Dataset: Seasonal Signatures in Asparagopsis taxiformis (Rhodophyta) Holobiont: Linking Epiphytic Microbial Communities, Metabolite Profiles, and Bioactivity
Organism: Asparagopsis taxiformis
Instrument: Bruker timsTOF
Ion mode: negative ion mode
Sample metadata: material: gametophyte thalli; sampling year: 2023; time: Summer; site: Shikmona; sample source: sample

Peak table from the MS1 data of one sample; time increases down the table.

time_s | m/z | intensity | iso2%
26 | 274.8220 | 1.3e4 | -
26 | 276.8196 | 1.2e4 | -
28 | 182.8249 | 1.1e6 | -
28 | 184.8228 | 5.5e5 | -
28 | 180.8270 | 5.4e5 | -
28 | 141.0169 | 4.2e5 | -
28 | 253.0931 | 1.8e5 | -
28 | 286.7312 | 1.3e5 | -
28 | 284.7332 | 1.3e5 | -
28 | 333.0192 | 1.1e5 | 93
28 | 388.6391 | 9.5e4 | -
28 | 492.5453 | 7.6e4 | -
28 | 490.5471 | 7.3e4 | -
28 | 386.6412 | 6.6e4 | -
28 | 223.0202 | 6.2e4 | -
28 | 390.6370 | 6.1e4 | -
28 | 446.5976 | 5.7e4 | -
28 | 305.0232 | 4.6e4 | -
28 | 282.7353 | 4.5e4 | -
28 | 116.9725 | 4.4e4 | -
28 | 448.5955 | 4.4e4 | -
28 | 288.7294 | 4.2e4 | -
28 | 488.5492 | 3.7e4 | -
28 | 444.5995 | 3.7e4 | -
28 | 240.7837 | 3.6e4 | -
28 | 494.5432 | 3.5e4 | -
28 | 160.8430 | 3.0e4 | -
28 | 244.9230 | 2.8e4 | -
28 | 242.7811 | 2.7e4 | -
28 | 344.6895 | 2.5e4 | -
28 | 342.6918 | 2.2e4 | -
28 | 402.6479 | 2.2e4 | -
28 | 324.9281 | 2.0e4 | -
28 | 326.9263 | 2.0e4 | -
28 | 177.8694 | 2.0e4 | -
28 | 594.4535 | 1.9e4 | -
28 | 279.7778 | 1.8e4 | -
28 | 450.5928 | 1.6e4 | -
28 | 162.8408 | 1.6e4 | -
28 | 201.9909 | 1.6e4 | -
28 | 118.9694 | 1.6e4 | -
28 | 281.7759 | 1.6e4 | -
28 | 199.9926 | 1.6e4 | -
28 | 400.6504 | 1.6e4 | -
28 | 384.6430 | 1.6e4 | -
28 | 406.9308 | 1.5e4 | -
28 | 158.8450 | 1.5e4 | -
28 | 392.6353 | 1.5e4 | -
28 | 596.4517 | 1.4e4 | -
28 | 346.6876 | 1.3e4 | -
28 | 404.6454 | 1.2e4 | -
28 | 280.9789 | 1.2e4 | -
28 | 198.9755 | 1.0e4 | -
28 | 220.8785 | 1.0e4 | -
28 | 179.8673 | 1.0e4 | -
28 | 175.8717 | 9.0e3 | -
28 | 113.0223 | 7.9e3 | -
28 | 196.8337 | 5.4e3 | -
30 | 318.7414 | 1.6e5 | -
30 | 160.9220 | 1.5e5 | -
30 | 320.7392 | 1.5e5 | -
30 | 162.9199 | 1.5e5 | -
30 | 138.8752 | 1.4e5 | -
30 | 136.8775 | 1.0e5 | -
30 | 322.7373 | 6.0e4 | -
30 | 163.8965 | 5.9e4 | 94
30 | 316.7435 | 4.9e4 | -
30 | 436.9252 | 3.8e4 | -
30 | 140.8725 | 2.9e4 | -
30 | 274.7917 | 2.7e4 | -
30 | 242.9252 | 2.7e4 | -
30 | 110.9757 | 2.3e4 | -
30 | 387.0263 | 2.1e4 | -
30 | 434.9271 | 1.8e4 | -
30 | 438.9234 | 1.8e4 | -
30 | 238.7857 | 1.7e4 | -
30 | 289.0697 | 1.7e4 | -
30 | 211.8827 | 1.5e4 | -
30 | 408.9292 | 1.4e4 | -
30 | 274.7515 | 1.3e4 | -
30 | 276.7493 | 1.3e4 | -
30 | 204.9119 | 1.1e4 | -
30 | 204.8968 | 1.0e4 | -
30 | 202.8983 | 9.5e3 | -
30 | 324.9866 | 9.0e3 | -
30 | 124.9913 | 9.0e3 | -
30 | 134.9250 | 8.4e3 | -
30 | 322.9888 | 8.2e3 | -
30 | 103.0039 | 7.9e3 | -
30 | 538.8333 | 7.0e3 | -
30 | 250.8850 | 6.4e3 | -
30 | 185.0076 | 6.2e3 | -
30 | 244.7788 | 5.2e3 | -
30 | 291.0673 | 5.0e3 | -
30 | 376.7301 | 4.9e3 | -
32 | 172.8431 | 5.7e6 | 48
32 | 170.8450 | 2.9e6 | -
32 | 218.8312 | 2.9e6 | 72
32 | 126.9050 | 2.7e6 | -
32 | 216.8330 | 1.5e6 | -
